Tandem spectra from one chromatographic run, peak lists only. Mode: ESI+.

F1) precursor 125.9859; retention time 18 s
mz,intensity
120.9874,14
112.9624,4
106.9760,5
102.9694,15
97.9908,8
84.9590,100
84.9358,14

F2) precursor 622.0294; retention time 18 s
mz,intensity
622.0261,100
616.8578,4
558.0032,6
539.9904,4
539.9260,4
535.4520,6
483.8751,4
458.0387,4
415.9748,3
411.9726,5
384.0789,6
366.0470,7
363.8058,5
340.3751,5
334.3900,7
331.9510,4
316.8458,5
312.9565,11
310.0184,7
290.9298,6
269.9357,5
254.9196,5

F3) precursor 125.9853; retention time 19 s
mz,intensity
112.9651,7
109.0263,4
84.9586,100

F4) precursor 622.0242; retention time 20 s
mz,intensity
622.0250,100
602.0186,6
596.7825,6
540.1104,6
540.0081,6
538.0079,6
456.0077,7
436.8422,8
436.0805,6
413.9763,8
395.9709,11
394.9499,7
393.9854,8
354.0715,7
331.9583,6
289.8664,6
267.9488,7
244.9340,7
243.9450,6
242.9310,8
229.9056,7
205.0174,10

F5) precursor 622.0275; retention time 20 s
mz,intensity
622.0271,100
559.0195,10
552.9765,9
552.7956,7
539.9857,12
527.8553,6
500.6908,7
476.9940,6
393.9652,6
336.9393,7
331.9498,6
295.1968,10
292.9261,10
290.9250,11
289.9400,6
270.9356,7
269.9350,21
267.9388,13
245.9401,6
243.9383,6
213.9113,6
154.9977,8

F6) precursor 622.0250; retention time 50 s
mz,intensity
622.0288,100
525.7310,4
502.7822,4
475.9798,5
466.8412,4
411.9816,10
404.7876,4
396.9530,4
373.0216,4
349.9687,5
331.9521,7
311.9449,5
305.2082,5
294.8750,6
271.9434,6
270.8635,4
250.0306,4
229.9208,8
226.9880,5
225.9304,5
199.9997,7
186.0065,6

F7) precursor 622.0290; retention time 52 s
mz,intensity
622.0290,100
618.8021,6
527.9559,9
495.9967,9
494.0407,5
477.9947,8
441.0402,9
416.0257,7
413.9770,5
393.9604,9
392.9725,6
344.8861,10
308.8393,5
288.9279,14
276.9666,6
266.9299,7
248.9068,7
247.9324,8
232.9169,5
201.9883,8
191.9509,7
167.0375,11

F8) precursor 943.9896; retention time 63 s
mz,intensity
943.9924,100
904.1017,7
898.8107,7
805.6799,9
797.6216,8
767.6246,11
744.1933,10
740.5580,6
704.5495,10
704.0402,8
692.5971,7
657.7361,7
598.8459,11
595.8675,8
546.8132,7
495.7899,6
456.3843,15
435.1339,6
351.9791,9
290.9393,9
194.1190,7
124.0364,12

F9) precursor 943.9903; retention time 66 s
mz,intensity
943.9902,100
923.4193,5
876.6166,11
874.3701,11
866.9950,6
829.5964,5
818.6037,9
774.6450,5
763.7442,9
756.8685,7
745.9437,7
738.8055,9
657.9657,6
533.0457,6
409.8195,6
299.0345,10

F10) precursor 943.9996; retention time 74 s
mz,intensity
943.9937,100
922.0119,7
862.7747,7
856.7866,6
850.7648,6
830.6233,8
807.9391,9
695.8799,5
693.8182,5
689.2290,7
670.8669,7
612.7394,11
564.5396,9
536.4316,10
413.8297,7
371.8994,5
185.0454,8
167.0086,10
82.0014,9

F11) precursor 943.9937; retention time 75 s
mz,intensity
943.9891,100
874.5637,5
817.6135,6
803.6564,4
790.8864,10
789.9915,5
782.6721,5
740.7482,5
670.7391,6
580.9358,13
570.2238,11
444.6564,6
272.7921,5

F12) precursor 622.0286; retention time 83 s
mz,intensity
622.0197,100
577.7162,5
540.0105,13
527.8120,7
470.1220,8
443.8161,6
322.8495,8
311.9402,8
269.9428,5
266.9147,7
265.0415,5
254.9295,6
247.9000,5
243.9438,6
242.9480,7
240.9913,6
239.9477,5
227.9278,5
212.9178,6
191.0291,7
176.0009,5
80.9458,8

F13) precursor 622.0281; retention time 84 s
mz,intensity
622.0289,100
582.9648,5
541.0306,9
469.0435,8
468.8207,5
458.0041,7
446.9240,7
446.7820,6
413.9946,12
395.4152,10
391.9737,16
386.9405,12
382.8919,7
369.9680,7
292.9199,9
288.9639,5
287.9500,8
254.9271,6
247.9336,7
245.9246,9
244.9276,10
202.9564,7

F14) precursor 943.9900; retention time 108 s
mz,intensity
943.9923,100
940.9869,18
876.6458,5
855.5646,9
761.7381,6
742.1232,8
736.6732,5
729.7448,7
727.0883,15
710.6631,7
705.1937,7
702.8249,6
658.6488,7
638.7773,8
600.6187,8
460.6997,7
392.2574,5
209.0788,12
115.0471,14

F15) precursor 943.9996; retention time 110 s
mz,intensity
943.9891,100
818.8111,5
816.0721,9
760.6937,8
753.3261,7
749.6653,5
641.7679,4
550.8604,5
251.1358,12

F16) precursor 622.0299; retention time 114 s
mz,intensity
622.0287,100
558.0168,7
547.8537,8
541.8589,8
540.0075,12
538.0068,6
523.0302,8
480.7104,9
477.9860,14
393.9756,19
391.9857,7
367.9841,7
331.9553,13
301.9763,7
301.8632,8
292.9254,8
290.9299,11
265.9462,6
243.9411,9
229.9243,7
212.9176,7
197.0278,8

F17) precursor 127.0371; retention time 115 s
mz,intensity
127.0383,100
112.0270,24
109.0263,34
109.0099,5
108.0421,16
102.9683,21
84.9598,42

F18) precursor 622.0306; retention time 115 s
mz,intensity
622.0289,100
558.0160,7
541.0161,7
540.0120,15
495.0011,4
477.9905,6
464.7657,5
426.8548,6
393.9546,4
351.9193,4
340.9646,4
338.8329,4
335.2221,6
316.8933,5
310.0077,6
290.0025,4
287.9378,5
274.9809,5
274.9322,7
268.9867,4
228.9702,4
212.9159,7

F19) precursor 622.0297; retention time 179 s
mz,intensity
622.0265,100
620.1117,6
559.0102,5
558.0058,5
543.8088,7
539.9575,6
477.9814,6
475.9925,10
456.9994,6
393.9868,7
391.9647,5
390.9901,6
380.8342,5
354.7718,5
352.9488,5
351.9747,7
350.9605,5
289.9450,11
228.9106,7
219.0173,9
184.9645,5
152.9920,11

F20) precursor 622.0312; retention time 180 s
mz,intensity
622.0283,100
541.0223,6
540.0205,5
487.9875,7
475.9930,9
456.9886,5
446.2743,7
411.9754,5
362.7783,5
351.9474,5
331.9459,12
290.9326,5
287.9478,5
270.9273,6
268.9324,4
267.9385,4
246.8728,5
244.9264,6
229.9313,7
224.9795,8
140.0034,5
123.9973,7

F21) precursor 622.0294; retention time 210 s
mz,intensity
622.0251,100
561.7983,3
558.0107,3
557.9638,3
540.5078,3
540.0153,6
477.9799,3
472.7372,3
454.7501,3
415.9654,3
405.8549,3
373.8955,3
354.9466,3
353.4191,3
351.9564,3
331.9134,3
291.9429,3
269.9385,11
246.9047,3
240.9465,3
229.9312,4
198.9476,4

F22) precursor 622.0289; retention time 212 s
mz,intensity
622.0238,100
558.0308,5
544.4678,8
505.4429,14
484.9691,6
484.8544,6
470.9383,6
455.9816,10
455.4264,10
445.9421,7
423.7766,8
402.8049,5
401.8278,7
374.9466,6
351.9677,6
335.9048,5
286.9359,6
264.9279,8
250.9259,6
247.9431,10
228.9105,6
196.9480,6

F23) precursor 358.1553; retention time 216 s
mz,intensity
358.1569,100
341.1433,8
340.1445,6
333.8673,4
323.9468,3
314.1655,5
294.1616,5
257.1052,5
255.1553,4
255.0477,4
249.9032,4
245.1065,11
240.1033,5
218.0797,4
218.0473,4
202.0663,3
197.0497,3
192.8876,3
189.0454,3
177.0140,3
163.0742,4
107.0181,4

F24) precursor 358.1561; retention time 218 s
mz,intensity
358.1564,100
341.1463,2
340.1454,14
315.1654,2
314.1660,9
294.1596,1
284.1277,1
283.1258,4
281.1090,1
272.1232,1
271.1234,2
258.1087,1
257.1105,1
256.0638,1
255.0531,2
245.1094,1
231.0923,1
229.0781,1
219.0934,1
215.0591,1
202.0647,1
96.0799,2

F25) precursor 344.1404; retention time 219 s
mz,intensity
344.1416,100
342.0086,10
328.3349,9
328.1497,8
327.1296,10
326.1241,23
324.8847,8
319.9433,12
301.1492,9
300.1525,30
299.1018,8
280.9735,8
261.0991,10
251.0800,11
249.9093,9
245.1073,9
235.9385,16
231.0700,15
203.0683,12
201.0541,8
197.9789,8
163.0264,8

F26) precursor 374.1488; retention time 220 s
mz,intensity
374.1519,100
348.8411,3
329.1421,3
316.0896,3
313.2187,3
313.0970,11
283.1266,4
283.0956,3
277.0851,3
276.0888,6
271.0446,3
269.1072,17
263.1232,4
261.0030,3
258.0968,2
258.0727,4
235.0573,3
227.0956,2
215.0984,3
203.0368,2
170.9972,3
82.0635,7

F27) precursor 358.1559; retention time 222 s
mz,intensity
358.1568,100
341.1515,4
340.1452,20
315.1666,4
314.9939,2
314.1666,9
299.1089,2
283.1199,6
271.1252,3
263.1167,2
257.1068,4
256.0691,2
255.0584,2
245.1055,3
241.0774,2
233.0494,2
229.0768,2
225.1042,2
209.0925,1
204.0366,2
201.0745,2
96.0815,6

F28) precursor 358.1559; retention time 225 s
mz,intensity
358.1562,100
340.1480,14
327.1082,3
315.1685,3
314.1754,5
314.0919,3
294.1578,2
283.1252,5
257.1123,6
245.1139,2
242.0779,3
237.0890,3
231.0810,2
229.0850,3
220.0016,3
215.0639,2
209.0694,3
203.0570,3
201.0557,3
176.9350,3
163.0665,4
96.0753,4

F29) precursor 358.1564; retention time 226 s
mz,intensity
358.1560,100
340.1453,31
339.6726,4
314.1693,17
294.1521,6
287.8843,4
283.1183,13
283.0509,4
273.0513,8
271.1185,6
257.1050,8
255.0555,6
249.9756,5
233.0589,4
232.1005,5
215.0645,4
202.0721,4
189.0806,4
164.9946,4
155.0568,5
138.0006,5
96.0761,4

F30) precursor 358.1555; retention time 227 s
mz,intensity
358.1571,100
340.1393,19
338.8631,3
315.1650,3
314.1685,5
298.9321,3
294.1579,3
285.0951,2
283.1463,3
283.1225,4
278.0313,3
271.1206,2
264.9492,3
263.0440,2
255.0593,3
246.1056,2
245.1070,4
234.0551,3
232.0971,2
228.9111,2
158.1177,2
115.0301,4

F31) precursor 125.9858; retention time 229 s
mz,intensity
108.0397,9
107.9708,7
84.9590,100

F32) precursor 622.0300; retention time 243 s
mz,intensity
622.0271,100
534.7936,5
526.1361,6
513.3869,6
482.9260,5
471.9238,6
468.7238,5
436.9522,7
414.9703,12
364.9008,7
362.8782,6
357.0788,8
351.9680,5
349.9763,7
336.9504,5
281.1706,6
270.9780,6
265.9270,7
254.9996,7
239.9556,8
176.8694,5
147.9565,7

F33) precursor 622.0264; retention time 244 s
mz,intensity
622.0300,100
600.7856,3
560.0624,3
558.0167,3
546.7933,5
540.0096,15
536.7169,3
498.7706,4
477.9997,4
475.9743,4
356.9839,5
342.8189,3
331.9462,8
310.9358,5
308.0036,5
264.9278,5
263.0084,3
247.9354,10
243.9147,4
204.9701,6
190.9766,4
149.9444,7

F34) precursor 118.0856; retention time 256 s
mz,intensity
118.0857,100
105.5175,10
76.8625,15

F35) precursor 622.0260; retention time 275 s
mz,intensity
622.0262,100
540.0159,6
529.7729,4
516.9575,5
515.2666,5
479.0167,4
477.9836,7
475.9960,13
386.8977,5
370.9619,7
368.9334,7
366.8578,7
334.0183,6
307.9014,9
269.9417,7
267.9436,9
247.9311,6
245.9512,7
228.9058,6
226.9060,12
185.9499,4
167.9668,6

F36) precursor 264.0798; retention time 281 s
mz,intensity
264.0817,100
244.0932,8
243.0683,15
216.9436,10
202.0477,9
183.0906,9
181.1202,10
176.0350,11
155.0497,14
140.9913,10
82.9432,7

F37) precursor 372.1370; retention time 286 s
mz,intensity
372.1339,100
355.1128,7
355.0670,5
354.9338,7
354.1232,27
345.0821,7
337.0197,6
316.9277,7
290.9967,8
283.2636,5
255.0564,15
254.0589,13
243.0583,7
242.0400,5
234.0672,7
227.1017,6
225.0393,9
221.8992,7
211.0631,6
206.9987,7
205.8813,9

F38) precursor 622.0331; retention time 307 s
mz,intensity
622.0312,100
593.9868,8
581.9252,5
577.0151,6
558.0168,9
539.9837,15
518.9819,7
480.7570,8
477.9956,9
455.0074,6
425.8798,6
391.9732,5
384.4013,6
363.0475,5
348.8304,5
269.8978,7
256.9277,6
237.0792,5
228.9082,10
225.9329,6
225.0492,6
203.9614,6

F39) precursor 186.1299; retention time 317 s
mz,intensity
183.1262,4
182.1303,9
181.1261,16
181.0626,6
163.9649,6
163.9414,8
163.8033,4
163.1138,100
162.0172,8
159.9696,14
145.1026,38
144.9788,6
127.0632,6
125.9883,11
93.0359,6

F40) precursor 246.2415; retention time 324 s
mz,intensity
246.2413,100
233.0993,5
228.2333,11
222.9590,3
219.1064,3
217.9987,4
211.0172,4
206.0409,3
164.9861,2
106.0814,3
102.0895,3
82.9439,3

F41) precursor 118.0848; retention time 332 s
mz,intensity
118.0854,100
114.0229,10

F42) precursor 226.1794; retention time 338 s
mz,intensity
226.1768,100
209.1611,10
208.0568,12
206.9704,7
202.0678,17
198.1793,11
193.0685,12
191.1459,8
187.0219,11
181.1580,7
168.0381,8
167.0109,8
165.1277,7
156.1708,8
142.9420,7
142.0040,14
141.9557,10
140.9822,12
125.0368,8
95.0831,16
84.9575,8
83.0843,8

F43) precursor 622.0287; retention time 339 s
mz,intensity
622.0255,100
619.8362,7
558.0190,9
557.2020,8
540.0051,11
416.0526,10
414.9608,8
414.0333,15
408.9843,6
393.9690,7
390.8314,8
379.8201,10
351.9628,17
309.9332,6
288.1534,9
274.9285,9
270.9854,15
267.9397,9
248.9169,9
245.9365,7
233.0290,7
170.9697,6

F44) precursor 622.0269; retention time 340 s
mz,intensity
622.0288,100
540.0020,10
522.8215,5
520.0172,5
499.1070,5
494.9769,5
475.9969,10
457.9901,6
429.8985,4
428.0343,6
422.8941,4
394.0206,4
384.8780,4
335.3870,4
333.9537,6
331.9471,4
244.9226,5
232.9994,6
228.9731,5
223.0557,4
221.0212,4
167.9463,5

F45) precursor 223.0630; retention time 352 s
mz,intensity
223.0622,100
217.9991,6
210.0233,8
209.0135,11
208.0380,7
207.0353,26
198.0971,7
195.1278,8
193.0308,5
191.0117,4
189.1622,4
181.9427,6
181.9229,4
178.9650,4
168.0018,3
163.0060,7
159.9690,4
139.0041,8
102.9480,5

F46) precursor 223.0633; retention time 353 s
mz,intensity
223.0606,100
209.0081,30
208.0358,32
207.0302,29
205.0181,30
203.9922,20
166.1287,18
161.0240,28
138.9631,25
119.0938,15

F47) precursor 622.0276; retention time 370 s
mz,intensity
622.0295,100
600.1958,8
558.0070,11
557.0897,5
537.8740,8
509.0893,6
477.9869,6
476.9992,10
457.9723,5
455.9792,8
438.9865,9
416.0047,8
378.9316,6
319.1893,5
274.9070,5
273.9561,6
247.0172,8
245.9326,7
206.1121,5
187.9785,8
164.9561,6
144.9796,6

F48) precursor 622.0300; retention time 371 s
mz,intensity
622.0264,100
602.9851,6
588.8288,6
540.0010,10
536.0141,8
531.4947,8
511.9540,5
507.9120,6
506.3716,6
481.1156,6
393.9572,5
374.7077,8
358.8625,7
334.8185,5
309.9539,6
245.9493,6
241.9432,5
228.9093,7
226.9068,5
212.9098,5
131.0067,5
82.9466,13

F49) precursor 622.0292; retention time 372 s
mz,intensity
622.0263,100
596.1127,8
592.9379,8
559.0214,8
523.8830,7
513.9091,11
490.9952,7
477.9900,8
475.8281,8
468.8857,9
462.0098,8
455.9913,6
353.9483,7
346.9649,6
342.9731,8
331.9597,11
302.9658,14
272.9359,10
268.9229,8
267.9441,15
245.9402,7
220.9479,8

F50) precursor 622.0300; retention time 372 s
mz,intensity
622.0312,100
619.1653,5
573.7064,5
559.1938,7
540.0608,5
518.6058,5
501.7919,5
492.0247,8
477.9916,8
475.9984,5
448.9549,5
410.7413,5
372.7181,6
362.8548,5
289.9402,11
289.8500,5
272.9382,5
248.9764,5
247.0145,5
243.9493,4
187.9310,7
168.8546,6

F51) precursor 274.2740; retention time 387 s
mz,intensity
274.2754,100
272.2722,10
259.0131,3
257.2670,4
256.2709,4
255.2376,6
254.2578,6
253.0005,3
238.9587,4
235.0397,4
235.0215,4
226.0042,5
180.9547,4
131.0490,5
80.9455,4

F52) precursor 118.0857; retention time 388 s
mz,intensity
118.2704,5
118.1155,12
118.0851,100

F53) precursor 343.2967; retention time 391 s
mz,intensity
343.2933,36
341.2491,5
340.8732,5
321.9924,4
320.8590,5
313.0777,5
265.1501,9
241.2366,25
241.0410,6
240.2322,100
230.2104,5
189.9520,6
183.1823,7
130.0877,5
106.9854,6
106.9238,6

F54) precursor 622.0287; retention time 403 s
mz,intensity
622.0263,100
617.0189,6
575.9977,5
574.0235,5
545.0441,5
540.0090,10
514.9686,5
500.8940,6
405.1716,5
368.9498,5
329.9493,5
318.1083,5
289.9401,11
287.9994,5
285.9492,5
274.9348,8
268.9216,7
266.9201,5
243.9396,11
227.9285,8
188.1278,5
179.0196,6

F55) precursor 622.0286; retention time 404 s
mz,intensity
622.0288,100
601.0179,6
594.0301,9
532.9951,6
475.9918,10
475.8404,6
412.8517,6
400.7294,7
345.8614,7
333.9471,8
311.9453,8
291.9424,6
289.9395,6
249.8949,11
243.9430,12
227.9340,7
210.9439,7
186.9620,9
182.9796,8
125.0294,7
115.0394,6
99.9860,10

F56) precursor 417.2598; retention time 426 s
mz,intensity
417.2614,100
410.9272,5
407.0247,7
403.2339,7
383.2955,6
356.2636,6
348.9610,7
328.7751,5
327.9386,15
279.9403,5
264.8931,5
238.9336,5
197.0089,7

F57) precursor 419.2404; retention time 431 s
mz,intensity
419.2410,100
401.1195,3
376.9079,2
359.2235,2
290.9427,2
282.1490,2
281.1357,10
221.1147,4
192.0958,3
191.0797,2
186.8737,3

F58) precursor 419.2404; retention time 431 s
mz,intensity
419.2401,100
417.2600,5
416.7413,1
383.2941,1
376.0143,1
361.0190,2
347.9116,1
341.1008,1
339.1497,1
331.0335,1
327.1965,1
296.9374,2
283.1344,1
282.1385,3
281.1345,12
281.1047,1
275.8819,1
272.7505,2
263.1245,2
201.0487,1
186.8260,1
174.0833,2

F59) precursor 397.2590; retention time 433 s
mz,intensity
397.2539,9
380.2503,6
379.0096,5
362.8335,5
358.8629,5
334.8773,5
259.1547,9
244.1255,6
241.1405,25
241.1087,5
224.1318,11
223.1316,23
205.1204,11
183.0975,5
177.0885,7
153.1417,7
139.1119,100
135.0793,5
128.0877,7
125.0927,10
121.0990,7
83.0475,6

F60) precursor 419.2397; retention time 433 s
mz,intensity
419.2438,100
401.0123,3
394.4748,2
364.0658,5
343.8757,5
316.8547,4
301.0665,4
281.9774,5
281.1309,18
277.8663,2
236.9261,7
222.0058,6
221.1072,6
219.1482,6

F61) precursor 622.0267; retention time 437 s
mz,intensity
622.0306,100
560.9286,5
554.8900,4
540.8992,5
539.9988,7
534.9529,11
497.9149,4
496.8482,4
468.8977,5
455.9840,5
358.1476,4
331.9538,5
325.1258,4
321.9006,5
310.8989,4
289.9398,5
285.0022,4
228.9123,5
227.9616,6
212.9136,5
182.9597,6
168.8610,6

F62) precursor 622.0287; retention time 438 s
mz,intensity
622.0317,100
571.5858,8
540.0165,14
490.7563,5
437.8458,6
436.6738,5
424.5133,5
404.7607,5
393.9679,12
359.0458,8
351.9633,5
345.1006,5
342.0279,10
311.9592,6
291.1300,5
289.9556,6
267.9373,5
248.9782,5
227.9902,5
214.9882,5
212.9187,7
143.9846,6

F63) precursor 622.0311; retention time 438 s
mz,intensity
622.0258,100
599.0418,8
598.9378,9
577.0253,10
576.0224,8
546.7161,7
475.6925,11
464.9738,8
431.7324,8
415.9644,10
404.7779,13
393.9522,9
371.0998,8
355.8521,8
296.1380,8
274.9333,12
267.9319,8
246.9369,8
245.9319,7
227.9227,11
185.9619,18
182.9700,12

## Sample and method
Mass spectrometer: maXis
Run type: standard
Method: maXis
Material: erucamide
Study: Standards and Controls Relating to Belizean Sediment Metabolome Analysis
